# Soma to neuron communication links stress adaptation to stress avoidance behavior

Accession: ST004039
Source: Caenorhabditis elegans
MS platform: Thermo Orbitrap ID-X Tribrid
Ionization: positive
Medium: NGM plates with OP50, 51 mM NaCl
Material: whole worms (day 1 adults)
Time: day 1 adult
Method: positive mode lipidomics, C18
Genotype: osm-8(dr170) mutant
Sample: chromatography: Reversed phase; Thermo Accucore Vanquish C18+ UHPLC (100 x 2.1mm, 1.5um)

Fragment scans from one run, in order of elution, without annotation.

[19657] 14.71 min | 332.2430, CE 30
(53.8884,9971); (61.0839,9302); (117.8545,9312);
(203.9678,9028); (233.5241,10000)

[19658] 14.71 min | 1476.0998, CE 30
(177.9495,2529); (385.4367,2605); (591.5342,9941);
(603.5332,10000); (1433.9592,2844)

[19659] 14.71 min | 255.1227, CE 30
(90.5628,8125); (111.0439,10000); (131.0347,8174);
(205.3169,9014)

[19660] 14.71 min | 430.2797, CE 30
(217.0347,8652); (220.7932,7905); (224.8970,10000);
(232.1583,8652); (250.1609,7842); (268.0462,8472)

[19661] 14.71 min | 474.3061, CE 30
(70.9835,9165); (84.4246,9229); (123.6368,9023);
(144.4205,8438); (174.4223,10000); (319.5618,8848)

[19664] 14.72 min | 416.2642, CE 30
(88.1123,10000); (92.7783,7471); (140.8282,8130)

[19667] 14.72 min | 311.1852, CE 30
(106.9403,9009); (109.1013,10000); (146.8364,8730);
(191.0996,8501); (254.8779,9214)

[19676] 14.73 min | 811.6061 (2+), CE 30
(184.0732,10000); (185.0776,381); (504.3492,811);
(518.3626,447); (617.5531,647); (618.5544,351);
(639.5306,1664); (640.5385,474); (763.5252,1368);
(764.5341,415); (800.6143,878); (822.5952,1576);
(823.6041,686)

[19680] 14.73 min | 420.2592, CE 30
(51.1748,7275); (51.6893,8003); (57.5989,8140);
(67.2601,10000); (124.3317,8848); (154.9124,9961);
(172.7653,9277); (253.7262,9165)

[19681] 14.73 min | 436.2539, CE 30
(52.1351,3259); (67.3043,2852); (121.4088,2876);
(133.5104,2834); (149.0234,10000); (255.0048,3140)

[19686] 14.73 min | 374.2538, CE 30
(54.1550,6865); (55.4925,6753); (57.2752,8291);
(63.4061,7959); (69.3588,9004); (88.1121,10000);
(101.4926,8242); (246.5767,6841); (247.6679,7544)

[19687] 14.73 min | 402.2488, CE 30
(88.1117,10000); (150.0861,5063); (215.9305,6616);
(275.7956,5747); (277.7425,5215); (286.9097,6025)

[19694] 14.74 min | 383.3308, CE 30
(57.8516,2642); (58.7154,2196); (95.0853,2163);
(138.4668,2140); (175.1521,2396); (383.3320,10000)

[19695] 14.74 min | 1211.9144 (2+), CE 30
(184.0733,10000); (504.3447,910); (505.3488,470);
(518.3627,794); (519.3744,441); (617.5515,459);
(639.5327,1628); (640.5342,826); (763.5260,1421);
(764.5259,754); (800.6204,1371); (801.6224,762);
(822.5977,3347); (823.6012,1219); (1211.9009,636);
(1575.9390,365)

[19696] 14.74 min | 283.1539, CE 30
(51.8497,8853); (54.5193,8809); (66.7065,7959);
(67.1886,8379); (97.1048,8589); (168.2371,10000)

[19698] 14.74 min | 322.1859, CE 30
(50.0518,10000); (71.0705,9751); (80.2389,8174);
(106.3128,7988); (240.6604,8706)

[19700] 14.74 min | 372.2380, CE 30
(60.8724,4468); (88.1117,10000); (117.7260,4780);
(154.9276,4917); (169.2585,5054)

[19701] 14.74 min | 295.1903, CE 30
(69.1898,9253); (74.1688,9219); (252.1492,10000)

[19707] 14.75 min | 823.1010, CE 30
(86.0963,2043); (146.9817,10000); (467.2550,368);
(617.5502,2490); (618.5543,1028); (639.5319,5249);
(640.5349,2275); (763.5240,2766); (764.5272,1271)

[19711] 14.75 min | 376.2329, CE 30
(77.3034,7236); (88.1118,10000); (88.2210,8296);
(92.6826,8423); (94.2099,7119); (104.8207,7192);
(246.4648,7310); (258.7902,7031); (304.7565,7886)

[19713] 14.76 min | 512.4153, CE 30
(88.1120,3417); (89.0596,5912); (133.0865,7736);
(167.8918,3049); (177.1120,3455); (256.2650,10000);
(283.2636,9704); (314.0096,3718); (371.4301,2913);
(400.2358,3364); (414.1912,2703); (466.5554,2899)

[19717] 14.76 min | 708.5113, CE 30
(221.8306,1876); (316.8183,1740); (439.2023,3235);
(495.2660,10000); (551.3310,6611); (607.3908,5596);
(663.4547,2435)

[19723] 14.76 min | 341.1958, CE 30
(98.8605,9058); (151.1556,10000); (172.2043,8237);
(306.7882,8994)

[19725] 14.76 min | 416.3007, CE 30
(75.0819,6021); (88.1118,10000); (117.1513,5356);
(221.8485,5605); (347.3855,6611)

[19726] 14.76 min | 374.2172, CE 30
(53.9516,10000); (59.8213,9609); (69.7576,8960);
(70.9663,8677); (76.7283,9121); (116.2015,9736);
(243.9755,8730)

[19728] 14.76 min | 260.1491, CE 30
(118.3627,10000); (178.4366,9800)

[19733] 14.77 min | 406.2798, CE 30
(84.0196,10000); (86.2500,8071); (113.2277,8833);
(207.8724,7847); (307.6278,7280); (385.8071,7808)

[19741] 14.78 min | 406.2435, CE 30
(62.1460,6406); (78.6663,6660); (88.1122,10000);
(126.2472,5459); (134.4788,6338)

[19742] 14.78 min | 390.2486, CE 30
(53.7131,927); (84.7025,999); (88.1120,1244);
(92.6112,947); (149.0230,10000); (169.0853,897)

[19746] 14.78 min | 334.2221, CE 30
(52.9693,4585); (97.0649,5698); (99.0443,6362);
(101.0596,10000); (149.1980,4802); (314.3804,4766)

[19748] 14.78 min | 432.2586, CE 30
(52.5450,3716); (68.7217,3459); (69.7838,4246);
(88.1121,10000); (98.0329,3813); (176.5554,3855)

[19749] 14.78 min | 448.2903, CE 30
(88.1121,10000); (99.0439,4219); (311.9079,3472);
(330.2413,3601); (372.2427,4392)

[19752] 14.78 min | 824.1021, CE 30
(95.0854,320); (146.9816,10000); (147.9848,498);
(184.0731,500); (617.5533,359); (618.5538,2449);
(619.5603,571); (639.5308,938); (640.5355,5493);
(641.5370,1283); (764.5275,2908); (765.5347,889)

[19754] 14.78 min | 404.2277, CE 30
(88.1119,10000); (100.8624,6353); (105.9026,5864);
(115.8729,5947); (162.8244,5898); (226.0661,6245);
(302.2133,5767); (311.2187,5859)

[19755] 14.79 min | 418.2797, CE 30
(50.7420,5884); (61.3229,5122); (73.8300,6157);
(79.6345,5405); (88.1120,10000); (103.4545,4927);
(172.5984,5483); (348.3676,5732)

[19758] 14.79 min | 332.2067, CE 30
(58.3043,8257); (61.8246,8076); (64.8761,8560);
(66.6707,8403); (106.3985,7368); (131.6293,10000)

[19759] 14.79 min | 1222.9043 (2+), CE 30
(177.0514,472); (184.0734,597); (192.3327,430);
(198.0878,451); (271.0106,439); (438.4622,481);
(484.8277,445); (555.5746,417); (617.5526,2206);
(618.5518,747); (639.5320,4934); (640.5386,1971);
(763.5248,4895); (764.5343,2607); (822.4216,428);
(822.5975,10000); (823.6060,3716); (1712.3694,576)

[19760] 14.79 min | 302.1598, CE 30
(57.3433,8822); (59.5283,9099); (83.6448,10000);
(88.0707,9495)

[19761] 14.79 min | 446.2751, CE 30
(88.1120,10000); (97.5876,3672); (102.1280,6436);
(256.6665,4375); (277.6976,3364)

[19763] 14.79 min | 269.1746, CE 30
(68.5904,10000); (75.2319,8740); (78.1992,9009);
(78.3466,8281); (122.1916,9238); (157.9552,8311)

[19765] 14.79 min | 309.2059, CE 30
(52.6582,8066); (61.7784,8442); (65.8393,8647);
(82.2359,8398); (83.7517,8828); (99.7762,7661);
(126.2130,7949); (174.4670,9019); (210.4245,10000);
(213.1946,8911)

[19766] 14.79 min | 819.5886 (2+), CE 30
(155.2223,2520); (170.4422,2690); (439.7780,2395);
(504.3458,10000); (518.3611,4534); (617.5475,4529);
(679.5607,3140); (1576.7977,3284)

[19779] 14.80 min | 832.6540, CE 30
(177.5971,568); (184.0731,10000); (338.4520,471);
(774.6065,690)

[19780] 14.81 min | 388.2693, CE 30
(60.0468,1984); (61.7070,2183); (68.3230,2162);
(79.4336,2097); (86.1088,2134); (88.1116,10000);
(88.7179,2184); (240.3491,2666)

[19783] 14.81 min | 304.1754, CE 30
(72.6913,8027); (133.2520,7993); (144.5165,8350);
(144.9005,7104); (146.2490,10000); (149.6405,8398)

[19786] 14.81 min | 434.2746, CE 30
(74.0963,4226); (88.1118,10000); (88.9853,3247);
(144.0313,3262); (210.9685,3831); (232.8944,3550);
(274.1511,3735)

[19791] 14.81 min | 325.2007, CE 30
(57.2189,9800); (66.5497,9678); (110.0940,10000)

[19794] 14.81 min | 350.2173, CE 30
(60.9151,8906); (77.0432,10000); (102.9186,8115);
(165.9049,8994)

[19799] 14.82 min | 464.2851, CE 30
(88.1119,10000); (99.0439,9014); (166.0907,8428);
(202.8121,8662); (206.0576,8379); (245.2489,7729);
(414.7677,7925); (417.6947,7759)

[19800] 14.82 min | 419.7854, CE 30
(59.0604,10000); (88.1119,8794); (115.0754,6724);
(230.7930,6606); (247.0248,5869)

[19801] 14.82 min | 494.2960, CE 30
(53.5326,5801); (59.0602,10000); (72.5731,6367);
(91.7140,6182); (264.4328,5874)

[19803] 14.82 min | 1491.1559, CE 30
(184.0729,10000); (313.2734,1320); (442.2124,1454);
(930.3515,1387)

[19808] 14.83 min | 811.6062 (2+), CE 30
(153.1703,549); (184.0731,10000); (510.5767,596);
(617.5475,793); (639.5342,1180); (736.2147,587);
(763.5232,1327); (800.6140,750); (822.6043,1381);
(1575.5111,740)

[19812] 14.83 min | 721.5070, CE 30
(152.8286,9741); (273.2187,9902); (373.0076,9395);
(659.5244,10000)

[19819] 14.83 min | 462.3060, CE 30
(55.9020,4541); (88.1119,10000); (102.1283,6489);
(317.9095,4861); (335.8077,5210)

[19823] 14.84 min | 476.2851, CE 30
(59.0604,7949); (88.1118,10000); (92.9028,7202);
(123.0802,8496); (128.0702,6519); (189.8570,7397);
(269.0667,6553); (416.7949,7983)

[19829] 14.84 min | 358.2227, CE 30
(51.5214,2959); (88.1119,10000)

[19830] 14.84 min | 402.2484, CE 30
(59.0605,3477); (88.1120,10000); (102.1276,5879);
(121.0992,2583); (152.9019,2625); (168.9254,2817)

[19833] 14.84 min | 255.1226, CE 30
(61.5403,7944); (95.0854,10000); (109.4806,7471);
(110.9870,7935); (128.6828,8076); (163.4122,7461)

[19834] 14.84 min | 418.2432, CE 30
(50.2164,3623); (74.0964,5498); (88.1120,10000);
(91.9419,3347)

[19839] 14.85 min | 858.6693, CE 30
(184.0733,10000); (800.6161,774)

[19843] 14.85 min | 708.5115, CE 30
(147.1137,569); (176.2199,542); (405.3131,525);
(439.2021,1234); (495.2647,9053); (496.2764,789);
(551.3281,10000); (552.3298,663); (607.3929,6719);
(608.3989,580); (663.4597,3057); (664.4584,729)

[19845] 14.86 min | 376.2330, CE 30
(88.1118,10000); (250.9230,3445); (259.2509,3914);
(317.2975,3845)
